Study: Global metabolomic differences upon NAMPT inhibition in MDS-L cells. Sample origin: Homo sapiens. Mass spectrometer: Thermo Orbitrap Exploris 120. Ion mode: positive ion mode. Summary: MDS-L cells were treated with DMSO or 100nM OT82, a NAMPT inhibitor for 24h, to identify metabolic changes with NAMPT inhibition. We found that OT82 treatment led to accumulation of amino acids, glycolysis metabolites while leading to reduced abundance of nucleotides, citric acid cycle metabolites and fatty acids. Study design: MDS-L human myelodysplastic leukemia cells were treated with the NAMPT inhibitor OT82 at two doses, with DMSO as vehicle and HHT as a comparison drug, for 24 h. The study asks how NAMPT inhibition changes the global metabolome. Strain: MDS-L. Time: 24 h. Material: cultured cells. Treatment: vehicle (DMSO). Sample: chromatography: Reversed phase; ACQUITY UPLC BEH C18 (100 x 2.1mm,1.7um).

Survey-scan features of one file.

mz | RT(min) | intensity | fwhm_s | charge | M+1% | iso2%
179.991 | 4.15 | 5.8e4 | 5 | - | - | -
204.088 | 4.15 | 5.8e4 | 6 | - | - | -
201.976 | 4.15 | 4.9e4 | 3 | - | - | -
404.817 | 4.16 | 1.3e5 | 10 | - | - | -
117.935 | 4.16 | 1.1e5 | 9 | - | - | -
91.009 | 4.16 | 8.3e4 | 2 | - | - | -
137.483 | 4.16 | 6.6e4 | 2 | - | - | -
233.470 | 4.16 | 6.2e4 | 1 | - | - | -
130.979 | 4.16 | 6.0e4 | 5 | - | - | -
271.894 | 4.16 | 5.8e4 | 7 | - | - | -
225.987 | 4.16 | 4.4e4 | 2 | - | - | -
252.937 | 4.16 | 4.4e4 | 3 | - | - | -
299.913 | 4.16 | 2.7e5 | 11 | - | - | -
91.028 | 4.16 | 1.6e5 | 9 | - | - | -
69.994 | 4.16 | 8.9e4 | 8 | - | - | -
249.593 | 4.16 | 8.8e4 | 5 | - | - | -
113.029 | 4.17 | 1.9e5 | 2 | - | - | -
99.515 | 4.17 | 1.6e5 | 2 | - | - | -
289.889 | 4.17 | 9.4e4 | 5 | - | - | -
196.997 | 4.17 | 8.2e4 | 9 | - | - | -
278.291 | 4.17 | 8.1e4 | 3 | - | - | -
145.954 | 4.17 | 7.8e4 | 6 | - | - | -
201.008 | 4.17 | 7.2e4 | 11 | - | - | -
100.513 | 4.17 | 7.2e4 | 21 | - | - | -
173.978 | 4.17 | 7.0e4 | 9 | - | - | -
242.884 | 4.17 | 6.4e4 | 3 | - | - | -
124.978 | 4.17 | 6.2e4 | 8 | - | - | -
135.945 | 4.17 | 3.5e4 | 2 | - | - | -
149.988 | 4.17 | 3.0e5 | 4 | - | - | -
350.933 | 4.17 | 1.4e5 | 6 | - | - | -
119.517 | 4.17 | 1.1e5 | 3 | - | - | -
193.504 | 4.17 | 6.8e4 | 6 | - | - | -
148.474 | 4.17 | 5.8e4 | 2 | - | - | -
391.285 | 4.17 | 4.8e4 | 2 | - | - | -
92.006 | 4.17 | 4.7e4 | 2 | - | - | -
111.985 | 4.17 | 4.0e4 | 3 | - | - | -
69.495 | 4.18 | 8.0e4 | 4 | - | - | -
92.522 | 4.18 | 7.6e4 | 5 | - | - | -
132.035 | 4.18 | 5.7e4 | 6 | - | - | -
128.019 | 4.18 | 4.1e4 | 3 | - | - | -
109.524 | 4.18 | 3.2e5 | 3 | - | - | -
112.520 | 4.18 | 2.9e5 | 3 | - | - | -
96.011 | 4.18 | 8.0e4 | 3 | - | - | -
238.928 | 4.18 | 5.5e4 | 3 | - | - | -
154.475 | 4.18 | 5.2e4 | 2 | - | - | -
118.050 | 4.18 | 5.1e4 | 4 | - | - | -
153.959 | 4.18 | 5.1e4 | 4 | - | - | -
304.892 | 4.19 | 4.5e5 | 16 | 1 | 11 | -
119.029 | 4.19 | 2.8e5 | 2 | - | - | -
98.016 | 4.19 | 2.2e5 | 1 | - | - | -
101.012 | 4.19 | 1.2e5 | 1 | - | - | -
173.989 | 4.19 | 1.2e5 | 12 | - | - | -
117.028 | 4.19 | 9.9e4 | 6 | - | - | -
213.983 | 4.19 | 6.0e4 | 3 | - | - | -
195.102 | 4.19 | 5.5e4 | 5 | - | - | -
102.533 | 4.19 | 4.1e4 | 3 | - | - | -
170.081 | 4.19 | 3.9e4 | 2 | - | - | -
100.040 | 4.19 | 3.9e4 | 3 | - | - | -
114.972 | 4.19 | 3.8e5 | 6 | - | - | -
112.022 | 4.19 | 8.9e4 | 4 | - | - | -
91.009 | 4.19 | 4.6e4 | 1 | - | - | -
177.972 | 4.19 | 3.9e4 | 4 | - | - | -
177.974 | 4.19 | 5.6e4 | 10 | - | - | -
114.526 | 4.19 | 4.6e4 | 5 | - | - | -
280.961 | 4.19 | 4.5e4 | 2 | - | - | -
115.968 | 4.19 | 4.4e4 | 2 | - | - | -
249.970 | 4.19 | 3.6e4 | 2 | - | - | -
363.790 | 4.20 | 7.4e4 | 11 | - | - | -
104.522 | 4.20 | 5.1e4 | 4 | - | - | -
278.897 | 4.20 | 4.8e4 | 13 | - | - | -
89.003 | 4.20 | 4.7e4 | 3 | - | - | -
186.993 | 4.20 | 1.2e5 | 12 | - | - | -
98.500 | 4.20 | 8.4e4 | 3 | - | - | -
83.086 | 4.20 | 5.9e4 | 6 | - | - | -
178.086 | 4.20 | 5.7e4 | 5 | - | - | -
155.967 | 4.20 | 4.7e4 | 17 | - | - | -
331.915 | 4.20 | 4.5e4 | 5 | - | - | -
110.005 | 4.20 | 3.9e4 | 3 | - | - | -
169.998 | 4.21 | 1.4e5 | 14 | - | - | -
78.500 | 4.21 | 1.1e5 | 2 | - | - | -
138.980 | 4.21 | 8.2e4 | 6 | - | - | -
120.026 | 4.21 | 6.6e4 | 7 | - | - | -
277.905 | 4.21 | 5.5e4 | 8 | - | - | -
391.284 | 4.21 | 4.8e4 | 3 | - | - | -
119.029 | 4.21 | 2.7e5 | 1 | - | - | -
113.029 | 4.21 | 1.5e5 | 2 | - | - | -
101.012 | 4.21 | 1.4e5 | 2 | - | - | -
149.956 | 4.21 | 9.2e4 | 12 | - | - | -
123.964 | 4.21 | 7.8e4 | 7 | - | - | -
155.987 | 4.21 | 7.7e4 | 2 | - | - | -
208.944 | 4.21 | 7.0e4 | 4 | - | - | -
97.992 | 4.21 | 5.8e4 | 11 | - | - | -
176.950 | 4.21 | 5.2e4 | 2 | - | - | -
199.996 | 4.21 | 3.9e4 | 2 | - | - | -
98.016 | 4.22 | 2.0e5 | 2 | - | - | -
251.929 | 4.22 | 5.4e4 | 2 | - | - | -
355.451 | 4.22 | 4.9e4 | 5 | - | - | -
186.076 | 4.22 | 4.5e4 | 8 | - | - | -
143.963 | 4.22 | 4.4e4 | 9 | - | - | -
83.517 | 4.22 | 3.1e4 | 3 | - | - | -
200.991 | 4.22 | 1.1e5 | 5 | - | - | -
117.982 | 4.22 | 8.7e4 | 4 | - | - | -
83.039 | 4.22 | 7.5e4 | 5 | - | - | -
69.495 | 4.22 | 6.8e4 | 3 | - | - | -
96.011 | 4.22 | 6.5e4 | 2 | - | - | -
160.965 | 4.22 | 6.4e4 | 2 | - | - | -
297.242 | 4.22 | 5.5e4 | 5 | - | - | -
201.976 | 4.22 | 5.3e4 | 4 | - | - | -
107.522 | 4.22 | 4.1e4 | 3 | - | - | -
160.097 | 4.22 | 4.0e4 | 1 | - | - | -
445.120 | 4.22 | 3.9e4 | 2 | - | - | -
336.941 | 4.22 | 3.7e4 | 4 | - | - | -
161.970 | 4.23 | 1.2e5 | 12 | - | - | -
87.505 | 4.23 | 5.8e4 | 8 | - | - | -
311.453 | 4.23 | 5.5e4 | 3 | - | - | -
162.967 | 4.23 | 3.8e4 | 4 | - | - | -
236.957 | 4.23 | 3.4e4 | 3 | - | - | -
119.029 | 4.23 | 2.2e5 | 2 | - | - | -
116.962 | 4.23 | 1.3e5 | 4 | - | - | -
172.996 | 4.23 | 1.1e5 | 13 | - | - | -
356.955 | 4.23 | 7.4e4 | 2 | - | - | -
175.977 | 4.23 | 7.1e4 | 12 | - | - | -
336.935 | 4.23 | 6.4e4 | 9 | - | - | -
306.892 | 4.23 | 5.3e4 | 12 | - | - | -
318.792 | 4.23 | 5.2e4 | 5 | - | - | -
84.960 | 4.23 | 3.4e4 | 4 | - | - | -
100.014 | 4.24 | 3.0e5 | 7 | - | - | -
270.619 | 4.24 | 4.9e4 | 2 | - | - | -
130.086 | 4.24 | 4.2e4 | 5 | - | - | -
170.961 | 4.24 | 4.1e4 | 6 | - | - | -
101.020 | 4.24 | 4.9e4 | 16 | - | - | -
217.998 | 4.24 | 1.7e5 | 2 | - | - | -
190.004 | 4.24 | 8.2e4 | 15 | - | - | -
173.001 | 4.24 | 5.7e4 | 4 | - | - | -
157.994 | 4.24 | 3.4e4 | 4 | - | - | -
303.904 | 4.25 | 5.8e4 | 2 | - | - | -
110.009 | 4.25 | 5.8e4 | 2 | - | - | -
128.107 | 4.25 | 3.6e4 | 2 | - | - | -
133.975 | 4.25 | 9.4e4 | 2 | - | - | -
128.971 | 4.25 | 7.2e4 | 10 | - | - | -
248.901 | 4.25 | 5.7e4 | 6 | - | - | -
69.994 | 4.25 | 5.1e4 | 4 | - | - | -
329.919 | 4.25 | 5.0e4 | 2 | - | - | -
184.001 | 4.25 | 4.7e4 | 3 | - | - | -
238.463 | 4.25 | 4.6e4 | 4 | - | - | -
302.896 | 4.26 | 7.7e4 | 9 | - | - | -
90.510 | 4.26 | 5.1e4 | 5 | - | - | -
249.970 | 4.26 | 4.8e4 | 7 | - | - | -
177.975 | 4.26 | 4.6e4 | 7 | - | - | -
297.918 | 4.26 | 2.7e4 | 4 | - | - | -
105.520 | 4.26 | 4.4e5 | 4 | - | - | -
155.987 | 4.26 | 9.0e4 | 4 | - | - | -
130.979 | 4.26 | 6.9e4 | 2 | - | - | -
91.009 | 4.26 | 6.3e4 | 12 | - | - | -
185.081 | 4.26 | 3.9e4 | 4 | - | - | -
99.034 | 4.26 | 3.2e4 | 2 | - | - | -
160.097 | 4.26 | 3.2e4 | 2 | - | - | -
112.520 | 4.27 | 2.1e5 | 2 | - | - | -
100.040 | 4.27 | 5.1e4 | 2 | - | - | -
128.019 | 4.27 | 4.5e4 | 4 | - | - | -
98.525 | 4.27 | 4.5e4 | 7 | - | - | -
104.522 | 4.27 | 4.2e4 | 3 | - | - | -
98.537 | 4.27 | 3.4e4 | 2 | - | - | -
114.967 | 4.27 | 2.7e5 | 4 | - | - | -
78.500 | 4.27 | 6.0e4 | 2 | - | - | -
190.993 | 4.27 | 5.5e4 | 19 | - | - | -
117.982 | 4.27 | 5.0e4 | 7 | - | - | -
301.976 | 4.27 | 4.8e4 | 6 | - | - | -
108.962 | 4.27 | 3.5e4 | 2 | - | - | -
320.884 | 4.27 | 2.7e4 | 4 | - | - | -
104.030 | 4.28 | 6.6e4 | 10 | - | - | -
93.004 | 4.28 | 5.5e4 | 2 | - | - | -
190.979 | 4.28 | 5.4e4 | 4 | - | - | -
113.519 | 4.28 | 4.2e4 | 2 | - | - | -
120.027 | 4.28 | 3.7e4 | 2 | - | - | -
294.863 | 4.28 | 9.0e4 | 11 | - | - | -
96.011 | 4.28 | 6.8e4 | 2 | - | - | -
264.873 | 4.28 | 5.0e4 | 8 | - | - | -
134.973 | 4.28 | 4.5e4 | 12 | - | - | -
213.983 | 4.28 | 4.4e4 | 6 | - | - | -
117.538 | 4.28 | 3.5e4 | 2 | - | - | -
101.012 | 4.28 | 1.4e5 | 6 | - | - | -
109.516 | 4.28 | 9.2e4 | 8 | - | - | -
119.514 | 4.28 | 6.3e4 | 2 | - | - | -
174.957 | 4.28 | 6.2e4 | 5 | - | - | -
128.043 | 4.28 | 4.3e4 | 2 | - | - | -
160.965 | 4.28 | 3.6e4 | 4 | - | - | -
89.003 | 4.29 | 5.3e4 | 4 | - | - | -
98.499 | 4.29 | 3.2e4 | 3 | - | - | -
106.022 | 4.29 | 6.7e4 | 6 | - | - | -
200.991 | 4.29 | 6.5e4 | 5 | - | - | -
69.495 | 4.29 | 6.0e4 | 4 | - | - | -
208.944 | 4.29 | 5.4e4 | 3 | - | - | -
133.927 | 4.29 | 4.3e4 | 2 | - | - | -
74.033 | 4.29 | 3.8e4 | 3 | - | - | -
119.029 | 4.30 | 2.4e5 | 9 | - | - | -
133.975 | 4.30 | 9.9e4 | 10 | - | - | -
160.984 | 4.30 | 5.3e4 | 6 | - | - | -
137.483 | 4.30 | 3.9e4 | 3 | - | - | -
331.916 | 4.30 | 3.8e4 | 3 | - | - | -
